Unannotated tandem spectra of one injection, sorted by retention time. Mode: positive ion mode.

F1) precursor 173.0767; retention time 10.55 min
(118.948,13),
(127.096,9),
(130.058,5),
(131.958,4),
(132.957,8),
(133.928,22),
(144.951,7),
(148.941,7),
(149.952,5),
(154.937,9),
(157.089,6),
(157.121,10),
(173.076,100)

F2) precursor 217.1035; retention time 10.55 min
(133.931,35),
(135.927,13),
(137.923,8),
(138.117,5),
(140.001,10),
(153.978,10),
(156.888,9),
(161.945,5),
(174.954,20),
(176.955,8),
(194.969,8),
(196.918,8),
(197.026,7),
(217.106,100)

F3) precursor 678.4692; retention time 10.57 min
(104.104,5),
(117.094,5),
(124.998,8),
(136.058,3),
(171.060,4),
(183.100,5),
(184.072,100),
(190.902,3),
(191.001,3),
(251.241,3),
(275.052,4),
(293.977,3),
(308.902,3),
(320.893,3),
(332.842,4),
(341.299,5),
(357.312,4),
(371.261,4),
(380.769,3),
(425.146,3),
(426.290,5),
(482.324,3),
(509.801,6),
(515.824,3),
(535.421,3),
(537.407,3),
(552.989,3),
(564.505,4),
(565.502,3),
(591.000,3),
(616.725,4),
(636.007,3),
(638.995,3),
(665.421,3),
(675.010,5),
(678.474,60)

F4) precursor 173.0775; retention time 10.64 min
(92.948,6),
(100.111,8),
(131.065,9),
(131.934,8),
(132.099,6),
(132.929,6),
(149.958,7),
(155.958,5),
(156.066,3),
(166.962,9),
(168.980,5),
(173.080,100)

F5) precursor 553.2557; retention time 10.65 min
(133.081,8),
(140.839,5),
(180.958,5),
(184.076,10),
(192.937,5),
(210.971,5),
(217.948,4),
(222.139,4),
(276.236,5),
(299.704,5),
(324.927,5),
(362.198,4),
(371.101,4),
(380.271,5),
(384.309,4),
(387.224,5),
(389.730,5),
(398.731,4),
(413.909,5),
(420.199,7),
(456.702,6),
(484.857,4),
(486.716,5),
(487.216,5),
(527.994,11),
(529.002,4),
(533.180,4),
(536.997,17),
(537.480,4),
(539.023,4),
(540.003,5),
(541.482,5),
(546.923,5),
(550.623,7),
(551.625,10),
(553.255,100)

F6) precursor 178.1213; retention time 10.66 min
(80.948,4),
(91.052,9),
(109.063,4),
(119.047,25),
(137.971,4),
(153.936,3),
(155.976,5),
(178.120,100)

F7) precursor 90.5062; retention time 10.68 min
(78.999,28),
(87.005,72),
(88.004,100),
(88.999,10)

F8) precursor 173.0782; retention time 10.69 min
(86.954,4),
(125.964,12),
(131.972,4),
(133.925,10),
(149.939,6),
(149.959,5),
(170.949,5),
(173.080,100)

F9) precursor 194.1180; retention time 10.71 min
(107.048,8),
(135.040,17),
(136.040,9),
(136.089,5),
(153.929,5),
(155.977,6),
(163.188,8),
(176.125,7),
(194.119,100)

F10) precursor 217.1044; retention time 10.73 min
(94.897,6),
(115.960,8),
(116.961,14),
(133.923,5),
(133.968,8),
(135.117,8),
(135.922,9),
(143.106,9),
(151.942,20),
(153.925,9),
(154.964,4),
(157.046,11),
(173.104,7),
(174.956,21),
(199.122,7),
(217.103,100)

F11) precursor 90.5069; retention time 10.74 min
(78.997,27),
(79.997,15),
(82.996,21),
(87.004,35),
(88.003,100),
(88.022,45),
(89.002,18)

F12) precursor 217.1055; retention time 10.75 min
(90.973,4),
(133.928,15),
(134.887,11),
(139.997,4),
(151.937,6),
(160.088,5),
(174.952,13),
(175.034,6),
(175.953,5),
(176.951,4),
(192.873,5),
(192.964,12),
(194.002,6),
(194.147,8),
(210.876,6),
(217.105,100)

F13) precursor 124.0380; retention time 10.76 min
(78.023,2),
(80.048,3),
(83.061,6),
(115.965,4),
(124.039,100)

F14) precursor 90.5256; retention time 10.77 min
(79.000,30),
(86.949,14),
(87.001,19),
(87.968,34),
(88.002,100),
(88.024,18)

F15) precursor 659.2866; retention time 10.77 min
(133.088,2),
(253.122,1),
(317.981,2),
(361.144,1),
(375.232,1),
(392.165,1),
(415.100,1),
(469.135,2),
(472.829,2),
(490.786,1),
(502.174,2),
(514.211,2),
(518.681,1),
(519.260,1),
(534.214,1),
(534.801,1),
(541.713,1),
(547.807,1),
(564.507,2),
(568.611,1),
(595.183,2),
(615.173,1),
(619.123,1),
(619.200,1),
(620.342,1),
(634.995,1),
(638.302,2),
(638.347,1),
(638.527,2),
(639.305,3),
(640.884,1),
(651.592,1),
(653.336,1),
(654.880,1),
(655.229,1),
(659.289,100)

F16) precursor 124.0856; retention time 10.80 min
(78.036,3),
(112.951,2),
(115.961,3),
(124.086,100)

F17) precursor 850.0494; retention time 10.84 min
(123.117,4),
(155.010,3),
(183.912,4),
(184.073,17),
(198.970,4),
(205.017,4),
(233.226,3),
(257.181,4),
(266.925,3),
(286.008,3),
(288.840,4),
(292.933,4),
(313.274,3),
(324.020,4),
(360.933,3),
(411.081,4),
(418.733,5),
(475.162,3),
(523.976,3),
(543.952,6),
(558.428,6),
(564.991,4),
(589.636,4),
(590.191,4),
(591.540,4),
(654.333,5),
(675.980,7),
(706.619,4),
(781.553,4),
(784.474,5),
(803.061,3),
(807.999,100),
(808.999,13),
(810.028,4),
(846.502,8),
(850.042,45)

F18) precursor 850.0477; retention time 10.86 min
(167.070,3),
(172.917,3),
(181.056,3),
(182.973,3),
(184.050,3),
(184.073,6),
(216.953,3),
(220.963,3),
(232.945,3),
(266.998,3),
(299.003,3),
(301.212,5),
(313.269,3),
(319.933,4),
(339.936,3),
(341.182,3),
(396.981,3),
(519.260,3),
(543.964,6),
(563.979,3),
(583.963,3),
(597.387,3),
(655.975,4),
(663.511,3),
(675.986,9),
(694.014,3),
(696.000,3),
(806.118,3),
(807.852,4),
(808.002,100),
(809.000,14),
(809.996,5),
(816.862,3),
(846.687,3),
(848.452,4),
(850.050,25)

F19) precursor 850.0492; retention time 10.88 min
(109.098,3),
(184.069,4),
(198.969,3),
(218.966,2),
(247.172,2),
(253.105,2),
(256.961,2),
(280.099,3),
(293.135,2),
(305.963,2),
(312.389,2),
(319.929,3),
(359.866,3),
(450.959,2),
(466.741,3),
(477.172,5),
(519.933,3),
(523.958,3),
(563.955,3),
(593.634,3),
(629.965,3),
(638.990,3),
(655.969,4),
(675.986,5),
(676.018,5),
(694.960,3),
(779.487,3),
(806.696,3),
(807.909,3),
(807.999,100),
(809.010,14),
(810.005,5),
(846.438,4),
(847.467,2),
(847.680,3),
(850.052,37)

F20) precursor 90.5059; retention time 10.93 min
(79.001,19),
(79.017,8),
(83.998,10),
(87.002,26),
(88.003,100),
(88.058,10),
(89.002,11)

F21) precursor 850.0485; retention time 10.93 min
(87.870,7),
(184.067,6),
(185.081,4),
(197.119,5),
(198.972,5),
(233.933,4),
(256.975,4),
(261.027,5),
(289.990,4),
(308.906,5),
(317.936,5),
(320.922,5),
(349.009,4),
(359.954,10),
(425.293,4),
(431.944,5),
(504.328,4),
(533.282,4),
(543.960,4),
(675.980,7),
(682.887,4),
(695.996,4),
(725.559,6),
(779.504,4),
(785.026,4),
(792.454,4),
(807.454,4),
(807.995,100),
(808.949,9),
(809.000,13),
(810.023,4),
(828.555,4),
(846.653,5),
(847.399,4),
(847.527,4),
(850.046,29)

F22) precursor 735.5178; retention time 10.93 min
(85.099,3),
(107.083,3),
(113.129,3),
(121.103,3),
(135.103,3),
(137.134,3),
(149.128,3),
(151.146,4),
(155.006,3),
(166.066,3),
(173.080,3),
(175.065,3),
(184.073,33),
(230.036,3),
(239.233,5),
(313.267,11),
(325.276,8),
(326.275,4),
(330.276,4),
(405.245,6),
(457.216,3),
(535.813,3),
(563.250,3),
(563.504,100),
(564.510,45),
(565.525,12),
(565.952,3),
(599.502,24),
(599.555,6),
(600.503,7),
(603.573,3),
(615.202,3),
(659.863,4),
(732.561,8),
(733.470,3),
(733.511,5)

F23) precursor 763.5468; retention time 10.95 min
(109.102,3),
(117.069,3),
(123.120,6),
(135.116,6),
(155.010,7),
(184.073,32),
(186.074,4),
(225.158,3),
(280.268,4),
(308.298,4),
(309.170,3),
(336.866,3),
(339.285,7),
(340.283,4),
(424.706,3),
(547.128,3),
(577.500,4),
(584.647,3),
(589.525,12),
(590.520,8),
(591.438,4),
(591.534,100),
(592.539,44),
(593.549,7),
(621.489,4),
(623.493,3),
(624.502,4),
(625.520,51),
(626.502,6),
(627.544,5),
(654.663,3),
(742.410,5),
(760.491,6),
(760.590,10),
(761.412,3),
(761.499,6)

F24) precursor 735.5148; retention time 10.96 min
(86.097,2),
(95.081,2),
(128.148,2),
(133.104,2),
(134.111,2),
(135.117,3),
(181.156,2),
(184.073,32),
(185.081,4),
(239.237,5),
(241.087,3),
(241.143,2),
(251.228,3),
(306.000,2),
(313.267,3),
(325.269,4),
(335.917,2),
(431.747,2),
(563.505,100),
(564.504,35),
(565.497,3),
(565.525,6),
(599.500,17),
(676.860,2),
(687.310,2),
(732.559,5),
(733.506,3)

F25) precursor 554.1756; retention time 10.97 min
(95.075,5),
(115.962,6),
(116.974,7),
(162.986,5),
(207.030,30),
(223.063,73),
(224.062,19),
(225.041,31),
(225.063,21),
(226.041,13),
(238.935,6),
(239.241,6),
(267.002,10),
(268.005,7),
(281.049,27),
(285.006,26),
(286.009,17),
(297.082,18),
(299.061,48),
(300.060,13),
(301.059,6),
(355.068,52),
(356.079,7),
(357.067,8),
(359.024,5),
(371.099,100),
(372.058,6),
(372.097,24),
(373.098,24),
(374.090,9),
(429.088,6),
(445.128,6),
(527.995,7),
(538.011,7),
(551.623,10),
(552.626,6)

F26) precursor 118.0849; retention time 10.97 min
(76.931,9),
(78.997,4),
(97.949,5),
(118.085,100)

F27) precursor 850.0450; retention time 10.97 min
(114.064,3),
(173.989,4),
(184.076,5),
(245.935,9),
(312.045,3),
(317.936,3),
(322.822,3),
(359.943,5),
(411.941,3),
(431.946,3),
(471.924,3),
(485.543,3),
(521.422,3),
(524.257,3),
(539.754,3),
(563.970,7),
(572.189,3),
(581.171,3),
(583.968,4),
(591.543,3),
(655.964,5),
(665.542,3),
(675.934,5),
(675.984,6),
(685.295,3),
(693.986,4),
(697.018,3),
(793.496,3),
(801.158,3),
(808.001,100),
(809.005,17),
(810.012,5),
(841.048,3),
(846.515,3),
(848.516,6),
(850.049,22)

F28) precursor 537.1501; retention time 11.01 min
(109.099,13),
(139.882,14),
(167.052,27),
(208.033,17),
(209.022,13),
(213.971,12),
(223.060,37),
(225.042,37),
(226.047,24),
(255.105,14),
(266.995,13),
(267.990,11),
(273.775,13),
(279.219,13),
(284.038,15),
(284.333,17),
(285.015,17),
(297.084,16),
(299.063,30),
(300.057,23),
(301.056,13),
(325.187,14),
(329.204,11),
(342.992,14),
(355.065,77),
(356.071,27),
(357.061,12),
(358.079,17),
(363.268,18),
(371.103,100),
(371.267,29),
(372.098,62),
(373.087,21),
(397.280,13),
(497.279,14),
(530.365,16)

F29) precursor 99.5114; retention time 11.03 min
(74.936,13),
(79.000,23),
(88.003,61),
(97.010,100),
(98.007,48)

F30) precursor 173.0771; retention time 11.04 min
(128.110,4),
(130.060,13),
(130.930,4),
(131.975,4),
(132.956,3),
(133.957,3),
(142.965,4),
(154.953,6),
(155.107,5),
(173.076,100)

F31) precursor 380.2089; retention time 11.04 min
(80.947,6),
(146.103,6),
(152.999,9),
(153.018,9),
(157.017,7),
(158.999,7),
(168.979,11),
(170.993,8),
(174.993,36),
(181.025,14),
(181.052,18),
(186.982,8),
(189.005,33),
(191.003,9),
(195.069,10),
(199.000,15),
(199.027,7),
(203.024,12),
(205.018,7),
(207.068,11),
(213.040,13),
(217.036,14),
(229.005,6),
(267.088,6),
(277.161,6),
(337.169,17),
(339.127,9),
(339.184,69),
(340.187,13),
(341.178,25),
(357.193,100),
(357.236,9),
(358.193,12),
(359.187,19),
(378.211,6),
(380.204,14)

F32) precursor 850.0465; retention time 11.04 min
(95.090,6),
(118.000,4),
(146.988,4),
(156.985,4),
(163.942,4),
(164.955,4),
(182.970,6),
(183.958,4),
(184.067,6),
(245.937,6),
(269.929,4),
(313.159,5),
(330.167,6),
(348.975,4),
(359.948,10),
(370.952,4),
(406.981,4),
(431.952,7),
(450.124,4),
(471.941,5),
(517.538,4),
(584.495,6),
(591.526,6),
(604.542,4),
(627.544,4),
(655.979,5),
(671.506,6),
(675.985,14),
(725.569,5),
(776.057,6),
(790.027,4),
(792.493,5),
(808.003,100),
(809.001,30),
(847.522,4),
(850.049,57)

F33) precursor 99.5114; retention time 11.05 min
(79.914,16),
(79.996,9),
(86.994,13),
(88.003,45),
(93.001,12),
(97.009,100)

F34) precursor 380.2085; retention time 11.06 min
(140.997,23),
(142.999,10),
(167.034,11),
(169.048,11),
(170.993,17),
(174.988,16),
(182.058,11),
(184.984,23),
(185.012,22),
(187.014,13),
(189.007,32),
(198.998,15),
(199.027,11),
(203.025,13),
(209.083,12),
(213.984,11),
(219.032,18),
(219.102,11),
(229.057,19),
(237.106,10),
(245.072,10),
(273.047,11),
(283.100,10),
(285.111,11),
(303.230,12),
(335.064,10),
(337.166,21),
(339.187,41),
(340.191,14),
(341.171,18),
(342.176,15),
(357.191,100),
(358.196,36),
(359.188,16),
(359.682,12),
(380.210,12)

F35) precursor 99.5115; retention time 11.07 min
(78.993,16),
(81.044,10),
(83.991,13),
(88.003,100),
(88.999,18),
(96.012,25),
(97.005,29),
(98.009,19)

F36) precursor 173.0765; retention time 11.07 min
(114.066,4),
(115.877,5),
(130.060,16),
(132.926,7),
(132.955,10),
(133.929,9),
(151.940,9),
(165.973,7),
(173.076,100)

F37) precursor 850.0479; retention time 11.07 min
(166.027,7),
(166.085,6),
(198.958,5),
(228.943,6),
(313.274,10),
(317.935,6),
(348.975,8),
(382.219,6),
(402.746,6),
(412.940,6),
(431.935,8),
(453.945,6),
(460.048,6),
(471.375,6),
(473.133,6),
(481.141,7),
(521.955,6),
(523.945,7),
(543.947,10),
(563.978,6),
(564.508,6),
(676.002,9),
(726.588,6),
(728.877,7),
(729.430,6),
(754.444,6),
(789.455,9),
(798.425,8),
(805.692,6),
(807.908,12),
(807.996,100),
(808.874,7),
(808.999,26),
(809.995,8),
(846.408,7),
(850.049,47)

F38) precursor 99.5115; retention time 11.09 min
(78.997,22),
(79.038,11),
(88.007,65),
(89.000,10),
(91.005,14),
(96.955,14),
(97.010,100),
(98.007,47)

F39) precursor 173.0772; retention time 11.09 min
(113.069,6),
(130.061,6),
(130.933,8),
(132.003,9),
(133.923,12),
(147.040,6),
(151.946,8),
(153.958,8),
(163.970,11),
(173.078,100)

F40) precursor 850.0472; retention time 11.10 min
(161.031,3),
(176.111,3),
(179.048,3),
(184.070,9),
(184.885,3),
(198.967,4),
(211.026,3),
(230.931,3),
(245.940,4),
(250.922,4),
(326.871,3),
(343.992,3),
(363.205,4),
(411.943,5),
(413.220,4),
(441.988,6),
(469.954,3),
(503.203,3),
(541.377,4),
(560.332,3),
(563.498,4),
(563.958,5),
(590.522,3),
(592.536,4),
(635.998,4),
(675.989,7),
(731.940,3),
(736.495,4),
(767.774,4),
(767.994,3),
(805.413,4),
(808.003,100),
(808.999,14),
(812.451,4),
(846.514,7),
(850.048,40)

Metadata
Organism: Mus musculus
Mass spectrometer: maXis
Sample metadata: health: autism spectrum disorder model
Project: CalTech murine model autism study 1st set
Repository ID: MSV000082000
